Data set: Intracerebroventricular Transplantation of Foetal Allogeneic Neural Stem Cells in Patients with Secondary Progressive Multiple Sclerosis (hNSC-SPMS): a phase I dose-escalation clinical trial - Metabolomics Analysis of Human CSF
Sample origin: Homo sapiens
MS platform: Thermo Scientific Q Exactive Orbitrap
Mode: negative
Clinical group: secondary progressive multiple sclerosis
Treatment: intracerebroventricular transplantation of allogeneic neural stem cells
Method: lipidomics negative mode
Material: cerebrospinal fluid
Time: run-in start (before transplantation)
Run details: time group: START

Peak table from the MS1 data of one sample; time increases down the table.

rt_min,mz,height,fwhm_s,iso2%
3.44,821.568,3.3e4,3,-
3.44,794.549,2.7e4,3,-
3.44,510.364,2.1e4,13,-
3.44,194.093,1.5e4,40,-
3.44,223.109,1.3e4,5,-
3.44,184.010,8.3e3,2,-
3.44,511.359,2.6e4,16,-
3.44,199.108,1.2e4,60,-
3.44,199.046,1.2e4,14,-
3.44,395.069,1.1e4,3,-
3.44,195.077,8.3e3,2,-
3.45,868.608,1.9e4,5,-
3.45,231.090,1.3e4,24,-
3.46,519.391,5.8e4,19,-
3.46,844.608,3.2e4,4,-
3.46,361.990,1.4e4,17,-
3.46,187.108,1.1e4,20,-
3.46,238.145,1.0e4,8,-
3.46,173.081,1.0e4,6,-
3.46,381.374,3.2e4,8,-
3.46,222.678,2.2e4,3,-
3.46,271.941,1.2e4,11,-
3.46,341.208,9.6e3,3,-
3.47,534.409,9.7e4,22,-
3.47,223.376,3.2e4,3,-
3.47,222.683,1.9e4,6,-
3.47,360.977,1.6e4,24,-
3.47,596.101,1.3e4,34,-
3.47,655.160,1.2e4,8,-
3.47,182.093,1.2e4,31,-
3.47,194.118,1.0e4,13,-
3.47,968.194,9.6e3,5,-
3.47,233.155,9.1e3,3,-
3.48,188.971,2.4e4,28,-
3.48,802.597,1.5e4,2,-
3.48,418.326,9.7e3,5,-
3.48,1165.262,9.4e3,2,-
3.48,689.582,8.5e3,3,-
3.49,143.082,9.5e3,29,-
3.50,395.390,2.1e4,5,-
3.50,594.376,2.1e4,19,-
3.50,674.099,1.0e4,4,-
3.50,649.108,1.0e4,7,-
3.50,185.030,9.1e3,6,-
3.51,846.622,2.4e4,6,-
3.51,869.677,1.2e4,2,-
3.51,804.613,9.3e3,3,-
3.52,254.949,1.5e4,27,-
3.52,223.109,1.2e4,47,-
3.52,203.059,1.1e4,14,-
3.52,582.105,1.0e4,6,-
3.52,286.203,1.0e4,7,-
3.52,202.144,9.8e3,4,-
3.52,189.103,7.8e3,3,-
3.53,593.373,3.7e4,17,-
3.53,261.030,8.1e3,3,-
3.53,250.145,1.1e4,5,-
3.53,267.136,1.0e4,10,-
3.53,187.133,8.0e3,3,-
3.54,245.895,1.3e4,14,-
3.54,200.173,1.0e4,6,-
3.54,395.069,7.8e3,5,-
3.55,198.124,1.4e4,17,-
3.55,449.098,1.0e4,5,-
3.55,245.106,8.1e3,7,-
3.55,378.985,7.9e3,3,-
3.55,146.081,1.3e4,52,-
3.55,205.098,1.1e4,12,-
3.55,184.134,9.1e3,9,-
3.55,251.140,9.0e3,8,-
3.55,273.979,8.9e3,11,-
3.55,233.155,8.9e3,3,-
3.55,574.110,8.5e3,3,-
3.56,205.961,1.9e4,31,-
3.56,548.425,1.3e4,14,-
3.56,212.948,1.3e4,19,-
3.56,225.186,8.3e3,4,-
3.57,683.584,1.7e4,5,-
3.57,190.985,1.0e4,7,-
3.57,441.018,1.0e4,2,-
3.57,140.082,8.1e3,7,-
3.57,245.151,1.2e4,4,-
3.57,229.144,1.1e4,50,-
3.57,270.252,1.0e4,17,-
3.57,285.271,1.0e4,7,-
3.58,871.693,3.0e4,4,-
3.60,627.522,1.9e4,4,-
3.60,432.124,1.1e4,8,-
3.60,719.345,9.9e3,2,-
3.60,191.857,9.1e3,6,-
3.60,194.082,7.4e3,3,-
3.61,195.077,9.9e3,9,-
3.61,175.087,9.4e3,8,-
3.61,669.121,8.8e3,3,-
3.62,169.086,9.5e3,14,-
3.62,321.051,9.9e3,7,-
3.62,438.821,7.3e3,7,-
3.63,215.093,1.0e4,17,-
3.63,392.074,9.6e3,6,-
3.63,233.155,9.6e3,9,-
3.64,617.483,5.6e4,13,-
3.64,160.097,1.1e4,40,-
3.64,180.077,1.0e4,7,-
3.65,605.447,1.6e4,13,-
3.65,182.118,1.0e4,11,-
3.65,200.173,9.3e3,37,-
3.65,174.001,2.8e4,43,-
3.65,213.124,1.3e4,32,-
3.65,183.102,1.1e4,22,-
3.65,185.030,8.5e3,5,-
3.66,655.553,3.1e4,4,-
3.66,139.050,9.5e3,4,-
3.66,418.196,8.7e3,4,-
3.67,618.486,2.5e4,15,-
3.67,337.237,2.2e4,42,-
3.67,171.077,1.3e4,60,-
3.67,270.216,1.2e4,35,-
3.67,307.195,7.8e3,10,-
3.67,485.004,7.6e3,4,-
3.68,245.151,9.2e3,6,-
3.69,224.032,6.6e4,63,-
3.69,152.082,1.1e4,5,-
3.69,701.542,6.7e4,15,-
3.69,167.019,9.4e3,5,-
3.69,171.066,7.6e3,4,-
3.70,782.547,1.7e4,14,-
3.70,223.376,1.5e4,3,-
3.70,779.572,1.2e4,11,-
3.70,259.122,1.1e4,3,-
3.70,279.040,1.0e4,4,-
3.71,779.518,1.3e4,9,-
3.71,175.097,7.1e3,3,-
3.71,703.544,1.4e4,11,-
3.71,755.528,1.4e4,11,-
3.71,154.933,1.1e4,9,-
3.71,403.001,9.7e3,8,-
3.71,306.201,9.0e3,6,-
3.71,243.180,8.5e3,5,-
3.71,190.859,8.2e3,3,-
3.71,199.097,8.0e3,3,-
3.72,683.584,3.1e4,4,-
3.72,548.425,1.3e4,4,-
3.72,706.573,1.2e4,14,-
3.72,187.133,8.6e3,16,-
3.72,691.520,7.7e3,4,-
3.73,673.564,1.5e4,12,-
3.74,702.545,3.4e4,15,-
3.74,128.034,8.5e3,4,-
3.74,687.580,9.4e4,17,-
3.74,704.569,6.1e4,16,-
3.74,679.548,5.7e4,14,-
3.74,674.568,1.1e4,8,-
3.74,168.913,9.7e3,12,-
3.74,199.046,8.3e3,5,-
3.75,286.203,8.9e3,5,-
3.75,218.043,8.9e3,4,-
3.75,340.204,8.5e3,9,-
3.76,205.159,9.1e3,21,-
3.76,311.100,8.2e3,5,-
3.76,757.525,7.9e3,3,-
3.76,234.125,7.9e3,5,-
3.77,642.576,8.9e4,14,-
3.78,761.562,7.9e4,15,-
3.78,678.553,7.1e4,14,-
3.78,680.551,2.9e4,13,-
3.78,737.518,1.3e4,10,-
3.78,198.124,1.0e4,9,-
3.79,302.198,9.4e3,4,-
3.79,551.033,8.9e3,3,-
3.79,301.024,8.7e3,8,-
3.79,142.050,8.1e3,8,-
3.79,284.170,7.9e3,4,-
3.80,729.626,8.0e3,5,-
3.81,704.599,3.0e4,13,-
3.81,846.640,1.0e4,10,-
3.81,214.108,1.0e4,2,-
3.82,763.564,2.2e4,14,-
3.82,255.172,7.6e3,9,-
3.82,214.189,7.5e3,6,-
3.82,238.145,7.2e3,6,-
3.82,231.090,1.1e4,2,-
3.82,242.140,8.7e3,3,-
3.82,142.086,8.5e3,7,-
3.82,169.086,8.4e3,3,-
3.82,218.043,7.9e3,5,-
3.83,845.638,1.5e4,12,-
3.83,747.546,1.1e4,15,-
3.83,849.669,9.5e3,6,-
3.84,367.359,8.6e3,5,-
3.84,289.032,8.4e3,3,-
3.85,715.611,1.1e5,16,-
3.85,479.256,1.0e4,16,-
3.85,454.172,1.0e4,7,-
3.86,788.674,1.4e4,18,-
3.86,234.125,1.1e4,13,-
3.86,554.347,1.0e4,2,-
3.86,418.196,9.7e3,10,-
3.86,223.120,8.7e3,3,-
3.86,425.277,8.6e3,6,-
3.86,279.172,8.1e3,7,-
3.86,448.065,7.3e3,2,-
3.87,822.651,1.5e4,17,-
3.87,691.566,1.3e4,15,-
3.87,154.933,9.7e3,7,-
3.87,279.164,9.3e3,7,-
3.87,215.092,8.1e3,3,-
3.87,220.014,7.8e3,6,-
3.88,134.046,9.2e3,15,-
3.88,253.156,8.6e3,10,-
3.88,188.082,8.0e3,7,-
3.89,716.614,6.0e4,18,-
3.89,548.425,1.1e4,4,-
3.89,478.217,9.6e3,3,-
3.90,773.635,2.4e4,18,-
3.90,292.204,1.4e4,59,-
3.90,1016.854,9.9e3,10,-
3.90,259.122,9.6e3,10,-
3.90,226.108,9.0e3,34,-
3.90,245.151,8.6e3,4,-
3.90,365.219,9.6e3,10,-
3.90,265.156,8.7e3,8,-
3.90,159.905,7.5e3,4,-
3.91,821.648,2.4e4,12,-
3.91,253.075,7.8e3,8,-
3.91,238.145,7.4e3,3,-
3.92,272.151,1.1e4,4,-
3.92,196.109,1.1e4,10,-
3.92,956.862,1.0e4,5,-
3.92,286.000,8.2e3,8,-
3.92,289.033,7.6e3,6,-
3.92,743.381,7.6e3,3,-
3.92,194.981,7.5e3,3,-
3.92,454.209,7.1e3,4,-
3.92,497.168,6.8e3,4,-
3.93,859.708,2.2e4,22,-
3.93,848.668,1.5e4,17,-
3.93,905.659,1.3e4,19,-
3.93,719.150,1.1e4,23,-
3.93,554.347,9.1e3,4,-
3.93,195.077,8.6e3,11,-
3.93,202.098,8.0e3,12,-
3.93,233.155,1.2e4,14,-
3.94,408.268,1.2e4,71,-
3.94,438.177,8.3e3,3,-
3.94,472.303,7.9e3,3,-
3.95,266.152,1.3e4,72,-
3.95,567.007,9.2e3,4,-
3.96,774.637,1.5e4,17,-
3.96,339.327,1.1e4,13,-
3.96,361.990,1.1e4,12,-
3.96,270.252,9.7e3,18,-
3.96,265.947,8.5e3,6,-
3.96,1073.847,7.8e3,4,-
3.96,204.124,8.1e3,7,-
3.97,179.056,7.0e3,4,-
3.98,551.033,9.8e3,8,-
3.98,860.711,1.7e4,21,-
3.99,187.108,9.9e3,15,-
3.99,199.046,8.7e3,18,-
4.00,292.062,1.3e4,54,-
4.00,191.082,1.0e4,24,-
4.00,175.087,9.8e3,16,-
4.00,497.168,8.1e3,3,-
4.00,341.208,7.4e3,6,-
4.01,418.196,1.2e4,4,-
4.01,185.081,1.1e4,75,-
4.01,282.252,9.2e3,16,-
4.01,182.093,8.0e3,4,-
4.01,643.576,7.9e3,3,-
4.01,243.135,7.4e3,3,-
4.01,223.376,1.5e4,4,-
4.01,126.055,1.3e4,57,-
4.01,302.198,1.1e4,5,-
4.01,1098.958,9.3e3,11,-
4.01,131.070,9.3e3,13,-
4.01,190.859,9.3e3,11,-
4.01,134.046,7.6e3,3,-
4.02,244.155,1.3e4,23,-
4.02,214.108,9.4e3,11,-
4.03,164.963,1.1e4,46,-
4.03,265.156,1.0e4,3,-
4.03,148.051,9.8e3,4,-
4.03,147.055,8.6e3,2,-
4.03,215.093,8.4e3,3,-
4.03,1017.857,8.1e3,3,-
4.03,171.014,7.9e3,10,-
4.03,177.066,6.9e3,4,-
4.03,478.217,9.4e3,6,-
4.03,143.082,9.4e3,13,-
4.03,376.988,8.9e3,9,-
4.03,187.133,8.6e3,6,-
4.04,232.965,2.5e4,41,-
4.04,524.112,1.3e4,8,-
4.04,221.049,8.8e3,8,-
4.04,196.842,8.7e3,2,-
4.04,202.098,8.5e3,5,-
4.05,125.071,9.4e3,17,-
4.05,197.930,9.3e3,14,-
4.05,743.381,9.0e3,5,-
4.05,194.118,8.9e3,14,-
4.05,243.135,8.8e3,3,-
4.06,233.155,1.0e4,5,-
4.07,195.077,9.2e3,4,-
4.07,192.077,7.1e3,4,-
4.07,159.102,9.4e3,33,-
4.07,265.947,8.4e3,5,-
4.07,605.446,7.9e3,3,-
4.08,365.164,1.7e4,70,-
4.08,262.156,8.9e3,14,-
4.09,144.066,2.9e4,91,-
4.09,217.119,1.6e4,47,-
4.09,275.045,1.1e4,18,-
4.09,220.109,8.6e3,6,-
4.09,391.192,8.6e3,8,-
4.09,182.093,7.9e3,9,-
4.09,231.135,2.6e4,85,-
4.09,643.576,9.7e3,4,-
4.09,202.098,9.7e3,6,-
4.09,152.082,9.3e3,14,-
4.09,145.086,9.3e3,16,-
4.10,270.146,1.1e4,28,-
4.10,205.098,1.0e4,4,-
4.10,300.044,9.0e3,3,-
4.10,253.156,8.5e3,4,-
4.10,279.164,7.4e3,6,-
4.11,241.119,1.3e4,61,-
4.11,231.090,1.3e4,29,-
4.11,245.106,1.0e4,6,-
4.11,160.061,7.8e3,2,-
4.11,321.051,7.7e3,3,-
4.12,673.099,1.0e4,19,-
4.12,245.151,9.9e3,15,-
4.12,365.219,9.8e3,9,-
4.12,301.024,9.0e3,17,-
4.12,142.086,8.8e3,17,-
4.12,139.050,8.0e3,6,-
4.12,261.030,7.7e3,5,-
4.12,202.108,1.6e4,78,-
4.12,286.203,8.2e3,3,-
4.14,187.133,9.0e3,11,-
4.14,475.384,6.7e3,2,-
4.14,292.026,1.3e4,32,-
4.14,238.145,8.1e3,3,-
4.14,160.097,7.5e3,7,-
4.15,167.019,7.7e3,3,-
4.16,213.124,1.1e4,20,-
4.16,371.157,1.0e4,12,-
4.16,201.113,7.9e3,8,-
4.16,222.988,9.7e3,7,-
4.17,125.071,9.8e3,13,-
4.17,166.834,9.3e3,4,-
4.17,341.208,7.7e3,4,-
4.18,215.129,9.5e3,4,-
4.18,286.000,9.3e3,8,-
4.18,240.161,8.8e3,7,-
4.18,251.140,7.8e3,10,-
4.19,242.140,1.0e4,8,-
4.19,272.151,9.4e3,8,-
4.19,990.838,8.6e3,5,-
4.19,207.087,7.4e3,5,-
4.20,259.122,1.1e4,18,-
4.20,300.044,1.1e4,6,-
4.20,289.032,1.0e4,8,-
4.20,649.010,8.8e3,4,-
4.20,219.114,7.9e3,4,-
4.20,257.176,7.1e3,6,-
4.20,159.077,2.0e4,54,-
4.20,169.086,9.5e3,21,-
4.21,203.059,7.8e3,4,-
4.22,360.977,9.8e3,8,-
4.23,189.979,3.2e4,64,-
4.23,953.859,6.4e4,39,-
4.23,173.092,2.3e4,91,-
4.23,194.981,9.3e3,3,-
4.24,407.266,4.8e4,81,-
4.24,187.108,1.2e4,14,-
4.24,184.134,9.0e3,29,-
4.24,302.198,7.7e3,6,-
4.25,159.102,8.7e3,12,-
4.25,205.159,9.9e3,6,-
4.25,605.447,8.9e3,3,-
4.25,490.254,7.3e3,3,-
4.26,1016.855,1.1e4,18,-
4.26,618.485,9.9e3,16,-
4.26,259.068,7.5e3,5,-
4.27,956.862,1.3e4,19,-
4.27,205.997,9.4e3,8,-
4.27,145.086,1.1e4,3,-
4.27,275.045,9.7e3,5,-
4.28,195.969,1.1e4,51,-
4.28,220.014,8.8e3,3,-
4.28,279.233,8.4e3,7,-
4.28,320.991,8.1e3,4,-
4.29,475.383,9.4e3,10,-
4.29,762.394,8.0e3,5,-
4.30,329.288,5.5e4,61,-
4.30,954.862,5.2e4,37,-
4.30,375.294,3.6e4,35,-
4.30,471.300,1.9e4,30,-
4.30,534.355,1.3e4,13,-
